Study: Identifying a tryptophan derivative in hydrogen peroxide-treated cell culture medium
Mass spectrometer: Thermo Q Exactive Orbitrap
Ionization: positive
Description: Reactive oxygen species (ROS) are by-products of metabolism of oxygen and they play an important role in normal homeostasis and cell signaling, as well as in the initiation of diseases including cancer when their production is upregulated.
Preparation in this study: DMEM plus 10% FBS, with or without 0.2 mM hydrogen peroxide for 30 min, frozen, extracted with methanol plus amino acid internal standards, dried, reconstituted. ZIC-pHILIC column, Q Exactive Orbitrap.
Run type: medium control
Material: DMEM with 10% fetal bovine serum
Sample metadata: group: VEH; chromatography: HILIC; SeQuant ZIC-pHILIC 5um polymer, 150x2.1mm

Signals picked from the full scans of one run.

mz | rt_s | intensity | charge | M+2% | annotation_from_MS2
199.180 | 10 | 4.5e5 | - | - |
171.149 | 15 | 1.1e6 | 1 | - |
114.091 | 17 | 1.1e6 | 1 | - |
128.953 | 136 | 6.4e5 | - | - |
102.128 | 140 | 4.0e5 | - | - |
234.076 | 143 | 7.5e5 | 1 | - |
104.071 | 143 | 7.4e5 | 1 | - |
213.098 | 147 | 6.5e5 | 1 | 3 |
662.571 | 154 | 6.2e5 | 1 | 19 |
654.331 | 155 | 2.5e6 | 1 | 7 |
504.323 | 155 | 7.8e5 | 1 | - |
680.479 | 155 | 5.9e5 | 1 | 11 |
786.599 | 157 | 3.8e6 | 1 | - | PC 36:2, C44H84NO8P [M+H]+
788.615 | 157 | 1.8e6 | 1 | 28 |
744.589 | 157 | 1.4e6 | 1 | - |
810.600 | 157 | 1.0e6 | 1 | 29 |
772.620 | 157 | 1.0e6 | 1 | 29 |
784.584 | 157 | 9.3e5 | 1 | - |
794.603 | 157 | 8.5e5 | 1 | - |
768.589 | 157 | 8.1e5 | 1 | - |
770.604 | 157 | 7.5e5 | 1 | - |
766.573 | 157 | 5.1e5 | 1 | - |
806.568 | 157 | 5.0e5 | 1 | - |
371.314 | 159 | 1.9e7 | 1 | 2 | C22H43O4+
388.341 | 159 | 1.4e7 | 1 | 2 |
760.583 | 159 | 8.5e6 | 1 | 29 | PC 34:1, C42H82NO8P [M+H]+
732.552 | 159 | 4.1e6 | 1 | 27 |
758.568 | 159 | 2.8e6 | 1 | - | PC 34:2, C42H80NO8P [M+H]+
746.605 | 159 | 2.2e6 | 1 | 25 |
391.283 | 159 | 1.8e6 | 1 | - |
782.568 | 159 | 1.2e6 | 1 | - |
718.573 | 159 | 1.1e6 | 1 | 19 | PC O-32:1, C40H80NO7P [M+H]+
808.584 | 159 | 1.1e6 | 1 | - |
764.597 | 159 | 9.5e5 | 1 | 41 |
746.569 | 159 | 7.5e5 | 1 | 24 |
792.589 | 159 | 5.1e5 | 1 | - |
440.315 | 159 | 4.9e5 | 1 | - |
366.372 | 161 | 2.2e6 | 1 | 3 |
364.356 | 161 | 9.2e5 | 1 | - |
362.341 | 161 | 9.0e5 | 1 | - |
706.538 | 161 | 8.7e5 | 1 | 59 |
704.521 | 161 | 7.0e5 | 1 | - |
730.537 | 161 | 6.3e5 | 1 | - |
425.372 | 161 | 4.6e5 | 1 | - |
416.372 | 161 | 4.4e5 | 1 | - |
338.341 | 163 | 9.3e6 | 1 | 2 | C22H44NO+
312.325 | 163 | 1.1e6 | 1 | - |
354.336 | 163 | 9.9e5 | 1 | - |
300.198 | 163 | 9.3e5 | 2 | - |
347.247 | 163 | 5.7e5 | 1 | - |
736.568 | 163 | 5.1e5 | 1 | - |
466.174 | 163 | 4.3e5 | 1 | - |
326.304 | 165 | 2.1e6 | 1 | - | C20H40NO2+
310.309 | 165 | 7.2e5 | 1 | - |
434.383 | 165 | 5.1e5 | 1 | - |
352.320 | 165 | 4.8e5 | 1 | - |
308.294 | 165 | 4.7e5 | 1 | - |
350.304 | 165 | 4.6e5 | 1 | - |
174.127 | 167 | 8.8e6 | 1 | - |
284.294 | 167 | 2.0e6 | 1 | - |
307.189 | 167 | 5.4e5 | 1 | - |
703.574 | 167 | 5.1e5 | 1 | 25 |
376.258 | 167 | 4.9e5 | 1 | - |
360.325 | 167 | 4.4e5 | 1 | - |
371.247 | 167 | 3.8e5 | 1 | - |
336.325 | 167 | 3.8e5 | 1 | - |
328.320 | 168 | 4.4e6 | 1 | - |
393.285 | 168 | 2.0e6 | 1 | - |
282.278 | 168 | 1.9e6 | 1 | - |
259.190 | 168 | 7.9e5 | 1 | - |
408.367 | 168 | 7.9e5 | 1 | - |
279.158 | 168 | 5.6e5 | 1 | - |
279.231 | 168 | 4.7e5 | 1 | - |
306.278 | 168 | 4.7e5 | 1 | 19 |
270.278 | 168 | 4.7e5 | 1 | - |
294.206 | 168 | 3.9e5 | 1 | - |
293.190 | 168 | 3.9e5 | 2 | - |
322.200 | 168 | 3.9e5 | - | - |
300.289 | 170 | 8.9e6 | 1 | 1 | NAE 16:0, C18H37NO2 [M+H]+
311.184 | 170 | 1.1e6 | 1 | - |
432.237 | 170 | 5.3e5 | 1 | - |
280.263 | 170 | 5.2e5 | - | - |
272.200 | 170 | 5.0e5 | 1 | - |
305.174 | 170 | 3.8e5 | - | - |
316.136 | 170 | 3.7e5 | - | - |
500.378 | 170 | 3.7e5 | 1 | - |
149.023 | 172 | 6.3e6 | 1 | - |
387.191 | 172 | 4.8e5 | - | - |
307.216 | 172 | 4.1e5 | 1 | - |
404.206 | 174 | 2.4e7 | 1 | 2 | C22H30NO6+
387.179 | 174 | 1.7e7 | 1 | 3 |
331.216 | 174 | 5.5e6 | 1 | 3 |
177.054 | 174 | 5.1e6 | 1 | - |
223.096 | 174 | 4.1e6 | 1 | - |
442.207 | 174 | 1.6e6 | 1 | - |
267.122 | 174 | 1.5e6 | 1 | - |
105.070 | 174 | 1.3e6 | 1 | - |
272.258 | 174 | 7.7e5 | 1 | - |
430.202 | 174 | 6.2e5 | 1 | - |
442.336 | 174 | 6.0e5 | 1 | - |
190.049 | 174 | 5.9e5 | - | - |
121.065 | 174 | 5.7e5 | - | - |
508.179 | 174 | 4.2e5 | - | - |
414.201 | 175 | 4.3e6 | 1 | 3 |
243.182 | 175 | 2.9e6 | 2 | - |
288.104 | 175 | 1.5e6 | 1 | - |
384.295 | 175 | 9.8e5 | 1 | - |
524.370 | 175 | 6.7e5 | 1 | - |
209.059 | 175 | 5.9e5 | 1 | - |
232.169 | 175 | 4.6e5 | - | - |
316.211 | 176 | 1.1e6 | 1 | - |
241.085 | 176 | 4.2e5 | - | - |
256.169 | 176 | 3.9e5 | - | - |
300.159 | 178 | 8.8e6 | 1 | 1 |
206.066 | 178 | 6.1e5 | - | - |
228.195 | 180 | 3.3e6 | 1 | - |
326.253 | 180 | 7.7e5 | 1 | - |
331.204 | 180 | 7.0e5 | 1 | - |
295.180 | 180 | 3.8e5 | 1 | - |
309.226 | 181 | 1.1e6 | 1 | - | C15H33O6+
199.180 | 181 | 1.1e6 | 1 | - | C11H23N2O+
335.211 | 181 | 6.2e5 | 1 | - |
243.127 | 182 | 3.9e5 | - | - |
225.195 | 185 | 7.0e6 | 1 | - |
229.136 | 185 | 2.2e6 | 1 | 3 |
187.126 | 185 | 1.5e6 | 1 | - |
328.232 | 185 | 9.9e5 | 1 | - |
522.354 | 185 | 4.6e5 | 1 | - |
258.148 | 185 | 3.8e5 | - | - |
251.185 | 186 | 3.3e6 | 1 | - |
284.206 | 186 | 1.9e6 | 1 | - |
496.338 | 186 | 1.2e6 | 1 | 13 | LPC 16:0, C24H50NO7P [M+H]+
178.035 | 186 | 8.0e5 | - | - |
267.179 | 186 | 6.6e5 | 1 | - |
220.045 | 186 | 6.1e5 | - | - |
223.153 | 189 | 6.3e5 | 1 | - |
213.159 | 190 | 3.5e7 | 1 | - | C11H21N2O2+
88.076 | 190 | 6.5e5 | - | - |
222.112 | 190 | 4.0e5 | - | - |
171.149 | 192 | 2.0e7 | 1 | - |
244.190 | 192 | 3.1e6 | 1 | - |
226.180 | 192 | 2.2e6 | 1 | - |
270.190 | 192 | 7.5e5 | 1 | - |
217.100 | 192 | 5.7e5 | 1 | - |
215.096 | 192 | 5.0e5 | - | - |
183.101 | 192 | 4.8e5 | 1 | - |
175.090 | 193 | 4.4e5 | - | - |
432.279 | 193 | 3.6e5 | 1 | - |
209.138 | 195 | 5.0e5 | - | - |
343.294 | 196 | 9.0e5 | 1 | - |
388.253 | 196 | 6.4e5 | 1 | - |
221.074 | 197 | 5.9e6 | 1 | 3 | C11H13N2OS+
193.143 | 197 | 2.6e6 | 1 | - |
210.170 | 197 | 7.2e5 | - | - |
190.089 | 197 | 4.3e5 | - | - |
201.123 | 198 | 1.1e6 | 1 | - |
164.074 | 198 | 4.3e5 | - | - |
344.227 | 200 | 3.0e6 | 1 | - |
165.031 | 200 | 8.5e5 | - | - |
327.200 | 200 | 4.4e5 | - | - |
179.063 | 200 | 4.4e5 | - | - |
300.201 | 201 | 2.9e7 | 1 | 8 |
283.174 | 201 | 1.0e7 | 1 | 1 |
157.133 | 201 | 3.3e6 | 1 | - | C8H17N2O+
156.138 | 201 | 2.8e6 | 1 | 6 |
159.113 | 201 | 1.9e6 | 1 | - |
372.154 | 201 | 1.2e6 | 1 | - |
265.164 | 201 | 1.2e6 | - | - |
215.138 | 201 | 4.2e5 | - | - |
239.148 | 203 | 1.1e8 | 1 | 1 | C10H23O6+
256.175 | 203 | 7.0e7 | 1 | 1 |
176.074 | 203 | 4.1e6 | 1 | - | C7H14NO2S+
180.081 | 203 | 2.2e6 | - | - |
194.117 | 203 | 6.9e5 | - | - |
282.171 | 203 | 4.3e5 | - | - |
261.130 | 203 | 4.3e5 | - | - |
116.071 | 203 | 3.6e5 | - | - |
279.143 | 205 | 8.2e5 | - | - |
234.076 | 210 | 1.6e6 | 1 | 4 |
195.071 | 210 | 6.2e5 | 1 | - |
177.112 | 213 | 1.4e6 | 1 | - |
117.102 | 213 | 1.1e6 | - | - |
192.159 | 213 | 1.0e6 | 1 | - |
195.122 | 214 | 9.0e7 | 1 | 1 |
212.148 | 214 | 1.3e7 | 1 | - |
133.086 | 214 | 1.9e6 | 1 | - |
174.112 | 214 | 9.1e5 | 1 | - | C8H16NO3+
173.074 | 214 | 4.8e5 | 1 | - |
217.104 | 214 | 4.4e5 | - | - |
258.148 | 216 | 6.7e5 | 1 | - |
114.091 | 221 | 2.0e6 | 1 | - |
145.097 | 221 | 1.6e6 | - | - |
143.118 | 221 | 1.5e6 | 1 | - |
195.170 | 221 | 4.4e5 | 1 | - |
162.058 | 222 | 1.5e6 | 1 | - | C6H12NO2S+
166.065 | 222 | 8.6e5 | - | - |
160.075 | 227 | 6.7e5 | 1 | - |
181.026 | 228 | 1.3e6 | 1 | - | C5H10O5P+
198.052 | 228 | 6.4e5 | 1 | - |
235.117 | 233 | 6.6e5 | 1 | - |
100.076 | 240 | 9.4e5 | 1 | - |
151.096 | 242 | 2.0e7 | 1 | 1 |
168.123 | 242 | 9.2e6 | 1 | - |
89.060 | 242 | 1.6e6 | - | - |
130.086 | 244 | 1.2e6 | 1 | - |
298.096 | 257 | 2.8e6 | 1 | 4 |
144.982 | 258 | 1.8e7 | 1 | 46 |
237.910 | 258 | 9.9e5 | 1 | - |
130.966 | 258 | 5.9e5 | - | - |
324.844 | 258 | 4.8e5 | 1 | 42 |
233.914 | 259 | 5.4e6 | 1 | 88 |
73.077 | 261 | 9.0e5 | - | - |
98.072 | 261 | 7.1e5 | - | - |
101.071 | 261 | 4.1e5 | - | - |
131.081 | 265 | 5.9e6 | 1 | - |
88.076 | 265 | 2.0e6 | 1 | 3 |
159.112 | 265 | 7.7e5 | 1 | - |
174.055 | 265 | 3.8e5 | - | - |
89.071 | 267 | 2.5e6 | 1 | - |
123.080 | 267 | 3.7e5 | - | - |
81.018 | 268 | 1.2e6 | 1 | - |
146.060 | 268 | 4.6e5 | - | - |
80.025 | 268 | 4.5e5 | 1 | 4 |
123.080 | 270 | 5.7e5 | - | - |
123.030 | 271 | 9.2e5 | 1 | 2 |
79.022 | 273 | 2.1e7 | - | - |
123.055 | 275 | 7.1e7 | 1 | - |
124.052 | 276 | 4.0e5 | 1 | - |
123.031 | 277 | 4.3e5 | - | - |
123.080 | 279 | 8.9e5 | 1 | - |
123.031 | 282 | 7.4e5 | - | - |
167.092 | 283 | 9.8e6 | 1 | - |
97.040 | 285 | 7.5e5 | 1 | - |
92.037 | 285 | 5.6e5 | - | - |
158.154 | 294 | 7.0e5 | - | - |
69.045 | 294 | 3.8e5 | - | - |
148.042 | 295 | 7.6e5 | 1 | 4 |
152.049 | 295 | 6.2e5 | 1 | 4 |
126.066 | 296 | 8.9e5 | 1 | - |
246.169 | 300 | 8.2e5 | 1 | - |
130.086 | 300 | 7.8e5 | 1 | - |
148.097 | 302 | 9.0e5 | 1 | - |
98.072 | 307 | 1.5e6 | - | - |
112.087 | 307 | 9.3e5 | - | - |
137.082 | 307 | 6.8e5 | - | - |
122.071 | 307 | 6.8e5 | - | - |
140.082 | 307 | 6.6e5 | - | - |
125.082 | 307 | 5.5e5 | - | - |
110.072 | 307 | 5.2e5 | - | - |
124.087 | 307 | 5.0e5 | - | - |
97.076 | 307 | 4.6e5 | - | - |
95.061 | 307 | 3.8e5 | - | - |
128.953 | 310 | 4.6e5 | - | - |
202.180 | 311 | 1.8e6 | 1 | - |
121.040 | 312 | 3.6e5 | - | - |
139.050 | 316 | 4.9e5 | - | - |
106.087 | 316 | 3.8e5 | - | - |
134.081 | 318 | 1.0e6 | 1 | - | C5H12NO3+
232.154 | 342 | 1.7e6 | - | - |
98.072 | 347 | 7.1e5 | - | - |
268.103 | 354 | 2.6e7 | 1 | - |
73.077 | 358 | 6.4e5 | - | - |
134.027 | 361 | 2.2e6 | - | - |
138.034 | 361 | 1.8e6 | - | - |
261.224 | 361 | 6.2e5 | 1 | 5 |
88.022 | 361 | 5.1e5 | - | - |
91.026 | 361 | 4.0e5 | - | - |
305.123 | 366 | 3.6e6 | 1 | 1 |
220.117 | 369 | 1.3e7 | 1 | 1 |
132.065 | 369 | 4.3e5 | - | - |
242.099 | 370 | 2.6e6 | 1 | 1 |
150.112 | 373 | 1.9e6 | 1 | - |
98.072 | 373 | 5.6e5 | - | - |
136.062 | 376 | 1.1e7 | 1 | - |
171.149 | 376 | 1.3e6 | - | - |
114.066 | 393 | 1.4e6 | 1 | - |
120.057 | 406 | 4.1e5 | - | - |
166.125 | 408 | 1.2e6 | 1 | - |
149.059 | 408 | 4.3e5 | 1 | - |
166.045 | 408 | 3.7e5 | - | - |
149.023 | 410 | 3.9e5 | - | - |
166.086 | 411 | 1.2e8 | 1 | - |
120.081 | 411 | 4.4e7 | 1 | - |
103.054 | 411 | 3.8e6 | 1 | - |
118.065 | 411 | 1.3e6 | 1 | 6 |
107.049 | 411 | 5.0e5 | 1 | - |
188.068 | 411 | 4.0e5 | 1 | - |
207.112 | 411 | 3.7e5 | 1 | - |
176.113 | 412 | 4.7e7 | 1 | - |
212.094 | 412 | 2.0e7 | - | - | C7H18NO4S+
129.104 | 412 | 1.4e7 | - | - |
175.110 | 412 | 3.5e6 | - | - |
171.112 | 412 | 1.6e6 | 1 | - | C8H15N2O2+
111.081 | 412 | 1.0e6 | - | - |
128.101 | 412 | 7.3e5 | - | - |
131.049 | 412 | 5.8e5 | 1 | - |
210.049 | 412 | 5.2e5 | 1 | - |
149.059 | 412 | 4.8e5 | 1 | - |
144.081 | 412 | 4.2e5 | - | - |
120.104 | 416 | 4.1e5 | - | - |
176.155 | 416 | 4.0e5 | - | - |
166.050 | 416 | 3.7e5 | 1 | - |
362.085 | 417 | 1.0e6 | 1 | - |
114.055 | 419 | 4.3e5 | - | - |
119.072 | 420 | 1.4e6 | - | - |
117.065 | 422 | 3.9e5 | - | - |
115.061 | 427 | 5.5e5 | - | - |
139.098 | 433 | 1.9e6 | 1 | - |
132.074 | 433 | 4.7e5 | - | - |
132.074 | 435 | 5.9e5 | - | - |
213.098 | 438 | 1.1e6 | - | - |
132.129 | 441 | 1.4e6 | 1 | - |
224.113 | 441 | 7.8e5 | 1 | - |
209.091 | 442 | 2.2e6 | 1 | - | C10H12N2O3 [M+H]+
138.115 | 442 | 1.0e6 | - | - |
132.102 | 443 | 1.1e8 | 1 | - |
139.119 | 443 | 2.8e7 | 1 | - |
92.111 | 443 | 6.4e6 | - | - |
132.074 | 447 | 1.1e6 | 1 | - |
126.077 | 451 | 1.3e6 | 1 | - |
204.122 | 455 | 4.3e6 | 1 | 3 |
130.050 | 455 | 7.0e5 | 1 | 5 |
135.066 | 456 | 7.2e6 | - | - |
291.069 | 457 | 1.5e6 | 1 | - |
120.084 | 457 | 1.2e6 | - | - |
166.089 | 457 | 1.1e6 | - | - |
165.086 | 457 | 7.4e5 | - | - |
168.089 | 457 | 6.6e5 | - | - |
150.066 | 457 | 6.4e5 | - | - |
162.076 | 457 | 5.5e5 | - | - |
167.092 | 459 | 3.0e7 | 1 | 1 |
88.058 | 459 | 2.6e6 | - | - |
269.087 | 459 | 1.7e6 | 1 | - |
137.046 | 460 | 4.4e6 | - | - | C5H5N4O+
132.074 | 465 | 1.4e6 | 1 | - |
194.103 | 465 | 5.9e5 | - | - |
132.130 | 466 | 8.7e5 | 1 | - |
86.112 | 466 | 4.5e5 | - | - |
138.116 | 468 | 9.0e5 | - | - |
132.102 | 469 | 1.2e8 | 1 | - |
86.097 | 469 | 3.6e7 | 1 | - |
139.119 | 469 | 3.1e7 | 1 | - |
92.111 | 469 | 1.2e7 | 1 | - |
87.100 | 469 | 2.2e6 | 1 | - |
69.070 | 469 | 6.4e5 | 1 | - |
118.086 | 470 | 7.6e6 | 1 | - |
86.082 | 474 | 5.3e5 | - | - |
83.061 | 475 | 1.0e6 | - | - |
148.060 | 478 | 9.6e5 | - | - |
155.075 | 480 | 5.0e5 | - | - |
150.058 | 482 | 4.2e7 | 1 | 4 | Methionine, C5H11NO2S [M+H]+
133.032 | 482 | 8.3e6 | 1 | 3 |
104.053 | 482 | 2.1e6 | 1 | 16 |
139.050 | 482 | 1.9e6 | - | - |
156.036 | 482 | 4.9e5 | - | - |
102.055 | 482 | 4.1e5 | - | - |
156.072 | 483 | 4.5e7 | 1 | 4 |
138.048 | 483 | 7.9e6 | - | - |
109.064 | 483 | 2.2e6 | - | - |
155.069 | 483 | 2.0e6 | - | - |
150.091 | 483 | 3.8e5 | 1 | - |
107.066 | 483 | 3.7e5 | 1 | - |
205.097 | 484 | 6.5e6 | 1 | - |
227.078 | 484 | 4.6e5 | 1 | - |
150.092 | 484 | 4.4e5 | 1 | - |
188.070 | 486 | 3.7e6 | 1 | - |
156.036 | 486 | 4.4e5 | - | - |
150.025 | 486 | 3.7e5 | - | - |
88.076 | 487 | 1.6e7 | 1 | - |
115.061 | 502 | 4.7e5 | - | - |
247.102 | 503 | 4.2e5 | 1 | - |
217.068 | 513 | 5.4e5 | 1 | - |
104.071 | 516 | 1.7e6 | 1 | - |
128.954 | 517 | 4.4e5 | - | - |
127.050 | 520 | 6.4e5 | 1 | - |
129.102 | 521 | 1.2e6 | 1 | - | C6H13N2O+
113.035 | 530 | 4.4e5 | 1 | - |
118.086 | 533 | 8.4e7 | 1 | - |
124.100 | 533 | 2.2e7 | 1 | - |
72.081 | 533 | 1.9e7 | 1 | - |
77.092 | 533 | 4.2e6 | - | - |
213.098 | 533 | 1.1e6 | - | - |
166.072 | 533 | 8.9e5 | 1 | - |
73.085 | 533 | 8.3e5 | - | - |
123.097 | 534 | 6.6e5 | - | - |
118.063 | 537 | 8.0e5 | - | - |
306.080 | 538 | 5.1e5 | 1 | - |
284.098 | 538 | 3.8e5 | 1 | - |
121.062 | 539 | 3.7e5 | - | - |
121.111 | 544 | 2.4e6 | - | - |
121.064 | 544 | 1.1e6 | - | - |
122.108 | 545 | 1.3e6 | - | - |
116.048 | 545 | 8.3e5 | - | - |
119.104 | 545 | 7.6e5 | 1 | 12 |
123.091 | 545 | 6.2e5 | - | - |
121.087 | 548 | 1.9e8 | - | - |
122.084 | 548 | 1.0e8 | 1 | - |
116.071 | 548 | 6.9e7 | - | - |
119.081 | 548 | 5.9e7 | 1 | - |
117.074 | 548 | 2.0e7 | - | - |
